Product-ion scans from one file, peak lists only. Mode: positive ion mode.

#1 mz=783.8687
759.5774 15
753.5022 9
709.4755 10
671.5239 13
665.4491 10
621.4226 8
577.3973 8
533.3704 8
489.3435 7
445.3169 6
371.1647 17
184.0742 91
157.0846 6
103.1316 4
102.1284 100
83.0616 4
74.0970 4
57.0707 12

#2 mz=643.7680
615.4628 20
541.1291 20
413.2682 30
355.0720 35
281.0522 4
172.1170 41
130.1598 52
85.1018 51
71.0863 100

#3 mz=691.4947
671.5243 12
665.4490 10
621.4229 8
577.3966 8
533.3701 9
489.3436 7
445.3169 5
371.1647 18
357.1492 4
184.0742 89
157.0846 6
103.1317 4
102.1284 100
83.0614 4
74.0970 4
71.0863 6
59.0609 7
57.0707 12

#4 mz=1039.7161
929.2352 54
906.7552 4
903.7441 100
893.7269 6
891.6547 5
889.6440 6
880.7430 5
877.7281 46
855.2157 59
839.7113 10
775.5730 9
671.5256 18
669.5029 10
158.9653 12
107.9674 5

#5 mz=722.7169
112.8963 4
98.9199 7
96.9225 24
82.9457 20
80.9486 100

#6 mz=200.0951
184.0742 85
158.9653 8
157.0846 6
103.1317 4
102.1284 100
90.9773 9
85.1020 4
83.0616 3
74.0970 4
71.0862 5
59.0609 9
57.0707 11

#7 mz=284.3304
184.0743 88
158.9652 8
157.0845 6
107.9675 3
103.1317 4
102.1284 100
90.9774 9
83.0614 3
74.0970 4
71.0863 6
59.0609 9
57.0707 10

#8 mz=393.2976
385.1803 100

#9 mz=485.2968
445.3169 4
401.2899 3
393.2986 4
385.1803 9
371.1647 17
357.1490 4
184.0742 85
158.9653 8
157.0846 6
103.1317 4
102.1284 100
90.9773 9
85.1020 4
83.0616 4
74.0970 4
71.0862 5
59.0609 9
57.0707 11

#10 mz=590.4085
586.8689 7
586.3669 12
564.8542 8
564.3536 15
542.8423 9
542.3402 18
534.3735 10
520.8279 8
520.3279 17
498.3146 12
385.1804 54
371.1647 100
357.1491 23
157.0845 35
146.9830 10
86.0972 10
83.0614 23
59.0609 54

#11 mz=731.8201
709.4760 50
701.5485 29
685.4389 87
671.5256 67
669.5029 37
665.4485 37
533.3707 37
489.3436 39
445.3169 26
401.2899 19
393.2986 22
385.1803 53
371.1647 100
357.1490 22
157.0846 34
83.0616 24
74.0970 24
59.0609 52

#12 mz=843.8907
808.5847 7
797.5309 6
782.5680 16
760.5836 7
753.5029 8
709.4760 9
671.5256 11
665.4485 9
621.4234 8
577.3972 8
533.3707 8
489.3436 7
445.3169 5
371.1647 16
184.0742 85
157.0846 6
102.1284 100
57.0707 11

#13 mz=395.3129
395.3145 9
393.2985 20
385.1801 56
371.1646 100
357.1494 24
256.2646 17
157.0846 34
83.0863 7
83.0615 20

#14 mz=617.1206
577.3971 8
533.3707 6
489.3436 7
445.3167 4
401.2899 3
393.2985 3
385.1801 9
371.1646 16
357.1494 4
184.0742 84
157.0846 6
103.1317 4
102.1284 100
83.0615 4
74.0969 4

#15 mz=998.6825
903.7448 70
877.7283 37
871.5784 10
808.5856 7
782.5677 16
760.5832 7
753.5026 8
709.4756 9
671.5259 11
665.4487 9
621.4226 8
577.3971 8
533.3707 8
489.3436 7
371.1646 16
102.1284 100
59.0610 9
57.0707 11

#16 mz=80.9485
80.9486 100

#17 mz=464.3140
385.1801 10
371.1645 17
357.1492 4
157.0845 6
103.1316 4
102.1284 100
83.0613 5

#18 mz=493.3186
489.3440 6
445.3168 4
393.2986 3
385.1798 9
371.1646 17
357.1488 4
256.2646 4
157.0845 5
103.1317 4
102.1284 100
83.0615 5
74.0970 4

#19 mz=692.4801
671.5247 10
665.4487 9
621.4227 8
577.3968 7
533.3707 7
489.3440 6
445.3168 5
401.2903 3
371.1646 17
357.1488 4
184.0743 82
157.0845 5
103.1317 4
102.1284 100
83.0615 5
74.0970 4
59.0609 9
57.0707 10

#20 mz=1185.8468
1133.2836 5
929.2349 53
903.7441 100
893.7270 5
891.6541 5
877.7281 53
839.7120 9
782.5695 21
775.5751 10
759.5760 19
685.4393 24
671.5247 15
669.5040 11
385.1802 14
371.1645 24
357.1496 6
83.0612 7
59.0608 13

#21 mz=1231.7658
929.2349 53
903.7441 100
891.6541 5
877.7281 53
839.7120 9
775.5751 10
759.5760 19
701.5488 5
685.4393 24
669.5040 11
542.3411 4
393.2988 4
385.1802 14
371.1645 24
357.1496 6
256.2645 10
157.0844 8
83.0612 7

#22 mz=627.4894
625.3979 12
577.5175 3
564.3538 18
520.3275 19
371.1645 100
256.2645 49
157.0844 40
146.9830 12
83.0612 36
59.0608 61

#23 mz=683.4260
671.5247 10
665.4495 9
621.4235 8
577.3967 7
533.3705 7
489.3434 6
445.3171 5
385.1802 10
371.1645 17
256.2645 7
184.0741 80
157.0844 6
103.1316 4
102.1284 100
83.0612 5
71.0863 5
59.0608 9
57.0707 10

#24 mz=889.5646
877.7281 37
871.5781 9
855.2148 22
782.5695 15
759.5760 15
753.5024 8
709.4756 9
685.4393 17
671.5247 10
669.5040 8
665.4495 9
385.1802 10
371.1645 17
184.0741 80
102.1284 100
90.9774 9
59.0608 9
57.0707 10

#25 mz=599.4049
577.3970 7
533.3704 7
489.3438 6
445.3170 5
385.1802 10
371.1648 16
256.2644 8
184.0742 79
158.9655 7
157.0844 6
103.1317 4
102.1284 100
90.9774 9
83.0613 5
74.0970 4
71.0862 5
59.0609 9
57.0707 10

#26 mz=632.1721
617.1278 9
608.3804 10
586.3666 11
564.3544 15
542.8418 10
542.3411 17
520.3276 15
498.3144 12
393.2984 17
385.1802 60
371.1648 100
357.1488 25
256.2644 46
157.0844 35
146.9827 10
83.0613 31
74.0970 25
59.0609 53

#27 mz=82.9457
82.9457 20
80.9486 100

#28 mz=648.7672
645.5286 4
643.4946 24
541.1292 19
355.0724 28
283.2640 3
89.0603 25
85.1021 50
73.0474 4
71.0862 100

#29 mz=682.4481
671.5257 10
669.5054 8
665.4495 9
621.4234 7
577.3970 7
533.3704 7
489.3438 6
445.3170 5
385.1802 10
371.1648 16
256.2644 8
184.0742 79
157.0844 6
102.1284 100
83.0613 5
71.0862 5
59.0609 9
57.0707 10

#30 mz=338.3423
256.2646 80
88.0765 17
83.0863 21
83.0613 37
59.0609 100

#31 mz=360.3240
357.1489 63
256.2646 100
164.0094 4
88.0765 21
83.0863 26
83.0613 46
60.0566 33

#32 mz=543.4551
385.1806 100
373.1624 8
60.0566 27

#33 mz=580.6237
577.3973 7
533.3705 8
489.3435 6
445.3171 5
385.1806 11
371.1645 17
357.1489 5
256.2646 8
184.0743 81
158.9654 7
157.0847 6
102.1284 100
90.9774 9
85.1019 4
74.0970 4
71.0862 5
59.0609 9
57.0708 10

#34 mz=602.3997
577.3973 9
564.3543 3
542.3399 4
533.3705 9
520.3276 4
489.3435 8
445.3171 7
401.2906 4
385.1806 11
371.1645 21
357.1489 6
185.0779 3
184.0743 100
157.0847 7
83.0613 7
74.0970 5
59.0609 12

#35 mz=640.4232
581.3708 11
520.3273 16
371.1646 100
157.0846 34
83.0613 32
74.0970 24
59.0609 54

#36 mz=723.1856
709.4762 9
701.5497 5
685.4388 19
671.5250 10
665.4488 9
621.4233 7
577.3972 7
533.3705 7
489.3438 6
385.1805 10
371.1646 17
256.2643 8
184.0742 80
157.0846 6
102.1284 100
83.0613 5
59.0609 9
57.0708 9

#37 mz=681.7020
671.5253 10
669.5068 11
665.4493 9
621.4230 8
577.3970 8
533.3701 8
489.3438 6
445.3174 5
385.1805 12
371.1646 18
256.2646 7
184.0743 85
158.9653 7
157.0845 6
102.1284 100
90.9775 10
59.0610 11
57.0707 9

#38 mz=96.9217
82.9457 20
80.9486 100

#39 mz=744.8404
709.4760 9
671.5253 10
665.4493 9
621.4230 8
577.3970 8
533.3701 8
489.3438 6
445.3174 5
401.2906 3
184.0743 85
103.1316 4
102.1284 100
74.0970 4
59.0610 11

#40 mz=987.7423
903.7441 82
877.7289 45
871.5786 10
701.5494 6
685.4392 24
371.1646 17
157.0845 6
103.1316 4
102.1284 100
83.0613 5
74.0970 4
59.0610 11

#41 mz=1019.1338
929.2356 52
903.7443 100
893.7269 5
891.6534 5
877.7288 52
839.7112 9
775.5733 17
759.5751 17
701.5493 7
685.4397 31
669.5082 15
385.1805 15
371.1646 22
357.1488 5
256.2644 9
157.0846 7
83.0612 6
59.0610 13

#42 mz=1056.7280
929.2356 44
903.7443 83
877.7288 44
782.5680 18
775.5733 14
759.5751 16
753.5015 9
709.4762 9
685.4397 26
669.5082 13
665.4491 9
621.4232 8
533.3699 8
385.1805 12
371.1646 19
184.0742 87
102.1284 100
59.0610 11

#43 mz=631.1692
617.1265 6
599.4929 5
586.8675 7
581.3691 9
542.3414 20
476.3029 3
395.3144 6
393.2979 13
385.1805 65
371.1646 100
357.1488 24
256.2644 39
88.0764 9
83.0612 28
60.0564 14

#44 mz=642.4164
621.4232 9
577.3969 8
533.3699 8
489.3438 7
445.3172 5
385.1805 12
371.1646 19
357.1488 4
256.2644 7
184.0742 87
157.0846 6
102.1284 100
85.1019 5
83.0612 5
74.0970 4
71.0863 5
59.0610 11
57.0707 10

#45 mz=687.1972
685.4397 26
671.5247 10
669.5082 13
665.4491 9
621.4232 9
577.3969 8
533.3699 8
489.3438 7
385.1805 12
371.1646 19
256.2644 7
184.0742 87
158.9654 8
157.0846 6
102.1284 100
90.9775 10
59.0610 11
57.0707 10

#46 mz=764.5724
759.5751 16
753.5015 9
709.4762 9
685.4397 26
671.5247 10
669.5082 13
665.4491 9
621.4232 8
577.3969 8
533.3699 8
489.3438 7
385.1805 12
371.1646 19
256.2644 7
184.0742 87
102.1284 100
59.0610 11
57.0707 10

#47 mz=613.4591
577.3970 9
564.3542 3
542.3408 4
533.3704 8
520.3273 3
489.3436 7
445.3168 6
401.2912 3
385.1805 13
371.1646 20
357.1490 5
184.0741 91
157.0845 6
102.1284 100
83.0613 5
74.0970 5
59.0610 12

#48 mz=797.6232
782.5677 19
760.5831 7
701.5489 6
564.3542 3
542.3408 4
520.3273 3
385.1805 11
371.1646 20
357.1490 5
256.2645 8
157.0845 6
103.1317 4
102.1284 100
90.9774 11
83.0613 4
74.0970 5

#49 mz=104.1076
104.1078 45
97.9695 3
90.0556 100

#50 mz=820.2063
808.5848 8
782.5677 19
759.5746 17
753.5019 9
709.4763 10
685.4389 27
671.5244 10
665.4489 10
621.4237 9
577.3970 9
533.3704 8
385.1805 13
371.1646 20
256.2645 8
184.0741 91
102.1284 100
59.0610 12
57.0707 10

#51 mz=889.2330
877.7285 100
845.6172 11
839.7123 18
780.5529 8
775.5726 37
759.5746 32
701.5489 9
685.4389 60
669.5089 31
542.3408 8
520.3273 7
385.1805 28
371.1646 44
357.1490 11
256.2645 17
157.0845 14
83.0613 12
60.0565 6

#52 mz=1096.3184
929.2346 52
903.7442 100
893.7275 5
891.6586 5
877.7286 53
845.6147 7
839.7109 9
775.5771 23
701.5493 5
685.4399 35
669.5053 17
385.1802 15
371.1646 19
357.1491 6
158.9654 10
90.9773 12
83.0614 6
59.0609 14

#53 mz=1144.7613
929.2346 52
903.7442 100
877.7286 53
839.7109 9
808.5838 9
782.5677 21
775.5771 23
759.5785 18
753.5028 10
709.4760 11
685.4399 33
669.5053 17
621.4233 10
577.3967 9
533.3700 9
385.1802 15
371.1646 23
59.0609 14

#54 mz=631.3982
621.4233 42
577.3967 41
533.3700 41
489.3438 35
445.3169 27
401.2904 16
385.1802 65
371.1646 100
357.1491 28
256.2644 35
157.0846 34
83.0614 26
59.0609 61

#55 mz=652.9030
599.4896 8
581.3711 10
385.1802 65
371.1646 100
357.1491 28
256.2644 35
157.0846 34
146.9829 9
83.0614 26
59.0609 61

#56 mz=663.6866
621.4232 10
577.3965 9
533.3704 9
489.3438 8
445.3166 6
401.2907 4
385.1804 15
371.1648 22
357.1492 6
256.2645 8
184.0742 100
157.0846 7
83.0614 4
74.0969 5
59.0609 14
57.0707 11

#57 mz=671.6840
665.4484 10
621.4233 9
577.3967 9
533.3700 9
489.3438 8
445.3169 6
401.2904 4
185.0775 3
184.0742 100
103.1317 4
102.1283 94
85.1020 3
74.0969 5
71.0863 5
57.0707 11

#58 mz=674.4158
671.5223 51
669.5053 77
669.4289 13
599.4896 8
581.3711 10
385.1802 67
371.1646 100
357.1491 28
256.2644 35
157.0846 34
146.9829 9
83.0614 26
59.0609 61

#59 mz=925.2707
903.7442 100
891.6586 5
877.7286 53
845.6147 6
839.7109 10
775.5771 23
759.5785 10
701.5493 5
685.4399 35
669.5053 18
385.1802 15
371.1646 23
357.1491 6
256.2644 8
83.0614 6
60.0567 3

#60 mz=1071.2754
851.2764 7
689.2197 28
527.1649 78
383.1183 5
366.1122 10
365.1089 100
325.1154 7
203.0536 18
163.0612 18
148.0611 7
145.0502 5
90.0556 4
85.0291 10

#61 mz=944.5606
929.2346 51
903.7442 98
877.7286 52
782.5677 21
775.5771 23
759.5785 18
753.5028 10
709.4760 11
685.4399 34
671.5223 11
669.5053 17
665.4484 10
621.4233 9
385.1802 14
371.1646 22
184.0742 100
102.1283 94
59.0609 14

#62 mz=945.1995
929.2346 54
903.7442 100
891.6586 5
877.7286 28
845.6147 7
839.7109 10
775.5771 24
685.4399 36
669.5053 18
385.1802 16
357.1491 7
256.2644 8
83.0614 6
60.0567 3

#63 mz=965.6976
929.2343 51
903.7441 96
877.7286 50
871.5790 11
782.5678 21
775.5750 20
759.5761 18
709.4763 11
685.4392 32
671.5223 11
669.5065 15
665.4487 10
385.1804 14
371.1648 22
184.0742 98
102.1283 100
59.0609 13
57.0707 11

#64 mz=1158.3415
929.2352 51
903.7443 100
877.7286 53
871.5804 10
782.5685 21
775.5740 23
759.5787 18
709.4755 11
685.4393 35
671.5221 11
669.5044 18
665.4489 10
385.1802 15
371.1646 23
184.0742 99
102.1284 83
59.0610 13
57.0707 10

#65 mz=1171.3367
929.2352 51
903.7443 100
877.7286 53
871.5804 10
782.5685 21
775.5740 23
759.5787 18
753.5032 10
709.4755 11
685.4393 35
671.5221 11
669.5044 18
665.4489 10
385.1802 15
371.1646 23
184.0742 99
59.0610 13
57.0707 10

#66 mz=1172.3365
929.2352 51
903.7443 100
877.7286 53
871.5804 10
782.5685 21
775.5740 23
759.5787 18
709.4755 11
685.4393 35
671.5221 11
669.5044 18
665.4489 10
385.1802 15
371.1646 23
184.0742 99
102.1284 83
59.0610 13
57.0707 10

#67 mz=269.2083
256.2644 8
185.0776 3
184.0742 100
158.9655 10
157.0845 8
90.9774 13
85.1020 5
83.0613 5
74.0970 5
71.0862 5
59.0610 13
57.0707 10

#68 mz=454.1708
445.3175 5
385.1802 15
371.1646 23
357.1493 7
185.0776 3
184.0742 100
157.0845 8
83.0613 5
59.0610 13

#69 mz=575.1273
476.3015 5
385.1802 100
373.1626 5
357.1493 43
256.2644 50
83.0864 9
83.0613 31
60.0566 21

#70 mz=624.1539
621.4233 9
577.3971 9
533.3699 9
489.3439 7
445.3175 6
401.2912 4
385.1802 15
371.1646 23
357.1493 7
256.2644 8
184.0742 100
157.0845 8
102.1284 84
83.0613 6
74.0970 5
71.0862 5
59.0610 13
57.0707 10

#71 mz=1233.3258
851.2764 9
689.2197 36
527.1649 100
383.1183 6
366.1122 12
203.0536 23
148.0611 8
90.0556 5

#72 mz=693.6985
685.4393 36
665.4489 10
621.4233 9
577.3971 9
533.3699 9
489.3439 7
445.3175 6
401.2912 4
385.1802 13
371.1646 23
357.1493 7
256.2644 8
184.0742 100
157.0845 8
83.0613 5
74.0970 5
59.0610 13

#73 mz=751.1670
745.5909 6
701.5484 19
685.4393 100
622.4263 6
608.3815 7
586.3664 8
577.3971 20
564.3538 9
542.3409 11
520.3283 10
498.3150 8
489.3439 21
371.1646 64
357.1493 16
157.0845 22
83.0613 17
74.0970 13
60.0566 9

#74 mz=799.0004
780.5536 11
775.5740 66
759.5787 43
701.5484 19
685.4393 100
669.5044 50
669.4279 8
564.3538 9
542.3409 11
520.3283 10
498.3150 8
385.1802 43
371.1646 64
357.1493 19
256.2644 22
157.0845 22
83.0613 17
59.0610 37
